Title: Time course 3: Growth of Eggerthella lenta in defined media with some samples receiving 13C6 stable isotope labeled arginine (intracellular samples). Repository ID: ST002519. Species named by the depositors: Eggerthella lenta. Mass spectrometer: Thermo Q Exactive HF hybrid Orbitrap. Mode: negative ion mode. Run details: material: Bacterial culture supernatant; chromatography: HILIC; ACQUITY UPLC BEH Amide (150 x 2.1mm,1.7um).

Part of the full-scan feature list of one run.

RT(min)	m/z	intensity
4.28	112.9646	2.7e4
4.28	212.0211	1.8e4
4.28	220.8731	1.2e4
4.28	114.0196	1.2e4
4.28	242.1763	1.0e4
4.28	331.9330	9.4e3
4.28	271.9215	9.4e3
4.28	387.8434	9.0e3
4.28	229.9731	7.8e3
4.28	150.0020	7.0e3
4.30	93.0080	3.7e4
4.30	112.9897	3.0e4
4.30	241.8300	1.8e4
4.30	161.0569	9.5e3
4.30	90.0278	8.6e3
4.30	103.9493	7.6e3
4.31	187.8158	1.9e4
4.31	190.9184	1.5e4
4.31	156.0303	1.2e4
4.31	350.8682	1.1e4
4.31	231.9986	1.1e4
4.31	290.9009	8.8e3
4.31	132.8956	7.7e3
4.31	291.1606	6.8e3
4.32	61.9975	4.1e4
4.32	212.0633	1.2e4
4.33	190.9754	2.6e4
4.33	241.9660	2.0e4
4.33	146.9719	2.0e4
4.33	245.9030	1.3e4
4.33	330.8077	1.1e4
4.33	296.8922	9.4e3
4.33	157.0506	8.7e3
4.34	267.8745	2.7e4
4.34	383.8480	1.2e4
4.34	117.9191	9.8e3
4.34	273.8836	9.0e3
4.34	342.8357	7.7e3
4.34	472.8339	6.8e3
4.36	194.0824	1.7e4
